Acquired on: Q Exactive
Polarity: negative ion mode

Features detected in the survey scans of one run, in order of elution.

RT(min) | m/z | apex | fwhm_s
10.16 | 125.036 | 4.2e4 | 6
10.16 | 101.036 | 4.2e4 | 6
10.18 | 377.054 | 5.5e5 | 29
10.18 | 127.999 | 2.8e5 | 47
10.18 | 166.055 | 2.1e5 | 85
10.18 | 81.046 | 9.6e4 | 70
10.18 | 122.025 | 5.8e4 | 9
10.18 | 127.052 | 5.4e4 | 9
10.18 | 128.007 | 5.2e4 | 7
10.18 | 90.028 | 5.0e4 | 13
10.18 | 511.076 | 4.4e4 | 6
10.20 | 566.115 | 5.3e4 | 25
10.21 | 369.058 | 4.6e5 | 49
10.21 | 171.140 | 1.1e5 | 28
10.21 | 454.572 | 7.5e4 | 12
10.21 | 323.030 | 7.1e4 | 9
10.21 | 340.061 | 6.9e4 | 15
10.21 | 313.045 | 6.1e4 | 9
10.21 | 137.034 | 5.8e4 | 21
10.23 | 112.988 | 5.1e5 | 36
10.23 | 175.033 | 4.7e5 | 9
10.23 | 303.036 | 2.0e5 | 15
10.23 | 112.012 | 1.6e5 | 36
10.23 | 147.036 | 1.1e5 | 10
10.23 | 147.077 | 1.0e5 | 25
10.23 | 147.049 | 9.3e4 | 7
10.23 | 135.945 | 9.3e4 | 66
10.23 | 389.022 | 8.6e4 | 6
10.23 | 233.155 | 8.5e4 | 6
10.23 | 394.033 | 7.0e4 | 14
10.23 | 523.075 | 6.4e4 | 7
10.23 | 277.145 | 5.5e4 | 19
10.23 | 124.041 | 5.0e4 | 46
10.23 | 424.055 | 4.6e4 | 22
10.23 | 498.104 | 4.6e4 | 4
10.23 | 789.146 | 4.5e4 | 10
10.23 | 244.986 | 4.2e4 | 7
10.23 | 154.088 | 4.0e4 | 7
10.25 | 331.049 | 2.5e5 | 10
10.25 | 345.024 | 5.3e4 | 10
10.26 | 390.037 | 5.8e5 | 26
10.26 | 353.054 | 5.5e5 | 24
10.26 | 365.054 | 4.9e5 | 10
10.26 | 335.044 | 4.5e5 | 24
10.26 | 191.011 | 2.6e5 | 12
10.26 | 395.029 | 2.1e5 | 19
10.26 | 381.049 | 1.9e5 | 24
10.26 | 147.036 | 1.4e5 | 22
10.26 | 377.018 | 1.4e5 | 23
10.26 | 471.026 | 1.4e5 | 25
10.26 | 409.009 | 1.4e5 | 21
10.26 | 628.060 | 1.4e5 | 16
10.26 | 190.950 | 1.2e5 | 21
10.26 | 364.058 | 1.1e5 | 10
10.26 | 191.008 | 9.9e4 | 7
10.26 | 334.047 | 9.3e4 | 30
10.26 | 129.024 | 9.2e4 | 12
10.26 | 426.070 | 8.3e4 | 26
10.26 | 227.202 | 7.8e4 | 17
10.26 | 529.086 | 6.8e4 | 10
10.26 | 128.981 | 6.7e4 | 15
10.26 | 385.089 | 6.6e4 | 15
10.26 | 362.042 | 6.2e4 | 6
10.26 | 394.977 | 5.1e4 | 6
10.26 | 470.030 | 5.0e4 | 9
10.26 | 288.976 | 4.9e4 | 4
10.26 | 412.052 | 4.9e4 | 4
10.26 | 209.111 | 4.6e4 | 12
10.26 | 383.064 | 4.5e4 | 18
10.26 | 426.046 | 4.4e4 | 11
10.26 | 505.065 | 4.4e4 | 10
10.28 | 83.014 | 5.8e5 | 28
10.28 | 613.144 | 1.9e5 | 15
10.28 | 147.024 | 1.8e5 | 9
10.28 | 804.093 | 1.5e5 | 15
10.28 | 138.020 | 1.2e5 | 73
10.28 | 146.983 | 1.0e5 | 15
10.28 | 258.039 | 8.8e4 | 9
10.28 | 402.109 | 4.6e4 | 4
10.28 | 142.015 | 4.6e4 | 6
10.28 | 228.052 | 4.5e4 | 12
10.30 | 430.062 | 4.1e4 | 13
10.31 | 425.004 | 2.1e5 | 13
10.31 | 88.012 | 1.6e5 | 30
10.31 | 129.014 | 9.9e4 | 4
10.31 | 366.058 | 5.5e4 | 12
10.31 | 103.040 | 5.3e4 | 7
10.31 | 388.071 | 5.0e4 | 26
10.31 | 153.020 | 4.8e4 | 6
10.31 | 601.037 | 4.5e4 | 15
10.31 | 378.037 | 4.1e4 | 4
10.33 | 130.999 | 2.2e5 | 42
10.33 | 191.012 | 2.1e5 | 20
10.33 | 175.088 | 1.9e5 | 7
10.33 | 755.081 | 1.8e5 | 16
10.33 | 191.029 | 1.7e5 | 25
10.33 | 166.044 | 1.0e5 | 27
10.33 | 100.012 | 1.0e5 | 34
10.33 | 185.112 | 8.8e4 | 64
10.33 | 275.041 | 8.3e4 | 22
10.33 | 166.051 | 5.5e4 | 7
10.33 | 487.021 | 5.1e4 | 19
10.33 | 86.033 | 4.6e4 | 21
10.33 | 629.063 | 4.3e4 | 9
10.36 | 291.084 | 5.6e5 | 15
10.36 | 149.034 | 2.4e5 | 22
10.36 | 217.016 | 1.8e5 | 24
10.36 | 343.030 | 1.5e5 | 24
10.36 | 421.073 | 1.4e5 | 13
10.36 | 820.090 | 1.3e5 | 12
10.36 | 123.902 | 8.6e4 | 46
10.36 | 203.031 | 8.4e4 | 12
10.36 | 584.125 | 7.8e4 | 16
10.36 | 249.027 | 7.0e4 | 14
10.36 | 397.044 | 7.0e4 | 24
10.36 | 141.031 | 5.3e4 | 7
10.36 | 180.990 | 4.7e4 | 12
10.36 | 299.039 | 4.5e4 | 19
10.36 | 293.998 | 4.4e4 | 4
10.37 | 443.015 | 2.4e5 | 15
10.37 | 520.992 | 8.2e4 | 15
10.37 | 501.121 | 6.2e4 | 12
10.38 | 76.970 | 3.0e5 | 242
10.38 | 361.040 | 1.1e5 | 24
10.38 | 208.047 | 8.4e4 | 25
10.38 | 377.035 | 6.1e4 | 12
10.38 | 442.055 | 5.3e4 | 15
10.38 | 90.028 | 4.4e4 | 6
10.38 | 396.047 | 4.0e4 | 4
10.40 | 461.025 | 8.2e4 | 15
10.41 | 423.040 | 3.9e5 | 22
10.41 | 441.070 | 3.9e5 | 53
10.41 | 341.074 | 3.8e5 | 30
10.41 | 231.052 | 1.7e5 | 9
10.41 | 146.983 | 1.2e5 | 7
10.41 | 128.981 | 8.6e4 | 12
10.41 | 502.981 | 7.5e4 | 10
10.41 | 313.005 | 6.8e4 | 24
10.41 | 101.036 | 6.3e4 | 39
10.41 | 239.017 | 6.2e4 | 12
10.41 | 505.032 | 6.0e4 | 13
10.41 | 483.112 | 5.7e4 | 13
10.41 | 539.002 | 5.2e4 | 10
10.41 | 207.051 | 4.9e4 | 19
10.41 | 87.045 | 4.6e4 | 30
10.41 | 439.014 | 4.3e4 | 18
10.42 | 441.051 | 3.2e5 | 19
10.42 | 655.061 | 6.2e4 | 17
10.43 | 152.981 | 1.9e5 | 28
10.43 | 354.058 | 9.6e4 | 5
10.43 | 637.051 | 8.0e4 | 12
10.43 | 233.155 | 7.4e4 | 3
10.43 | 213.002 | 7.3e4 | 15
10.43 | 279.054 | 5.7e4 | 4
10.43 | 147.049 | 5.3e4 | 14
10.43 | 94.030 | 4.9e4 | 12
10.43 | 385.037 | 4.9e4 | 12
10.43 | 147.039 | 4.4e4 | 6
10.43 | 162.013 | 4.1e4 | 8
10.46 | 405.030 | 1.9e5 | 25
10.46 | 191.089 | 1.2e5 | 27
10.46 | 281.028 | 1.1e5 | 18
10.46 | 489.037 | 4.7e4 | 13
10.46 | 246.028 | 4.1e4 | 10
10.48 | 407.029 | 5.5e5 | 27
10.48 | 175.017 | 2.7e5 | 9
10.48 | 424.043 | 2.3e5 | 27
10.48 | 406.032 | 2.0e5 | 17
10.48 | 440.074 | 1.3e5 | 16
10.48 | 294.994 | 1.0e5 | 27
10.48 | 417.053 | 1.0e5 | 9
10.48 | 154.015 | 9.3e4 | 44
10.48 | 208.986 | 7.2e4 | 9
10.48 | 371.048 | 7.1e4 | 18
10.48 | 342.077 | 5.9e4 | 29
10.48 | 251.018 | 5.8e4 | 13
10.48 | 489.994 | 5.8e4 | 19
10.48 | 156.031 | 5.7e4 | 18
10.48 | 122.025 | 5.5e4 | 41
10.48 | 200.025 | 4.7e4 | 9
10.48 | 159.067 | 4.4e4 | 20
10.48 | 125.036 | 4.4e4 | 15
10.48 | 511.963 | 4.2e4 | 14
10.48 | 84.017 | 4.1e4 | 9
10.50 | 455.086 | 5.5e4 | 13
10.51 | 147.025 | 6.4e4 | 6
10.51 | 121.041 | 4.2e4 | 12
10.51 | 104.036 | 4.1e4 | 15
10.51 | 201.041 | 4.1e4 | 9
10.51 | 241.218 | 4.0e4 | 5
10.53 | 319.049 | 4.9e5 | 3
10.53 | 359.043 | 4.3e5 | 3
10.53 | 279.053 | 2.6e5 | 3
10.53 | 157.014 | 7.9e4 | 5
10.53 | 358.047 | 7.6e4 | 3
10.53 | 86.001 | 5.9e4 | 6
10.53 | 178.033 | 5.5e4 | 6
10.53 | 332.063 | 5.5e4 | 3
10.53 | 135.035 | 5.1e4 | 11
10.53 | 385.089 | 4.9e4 | 11
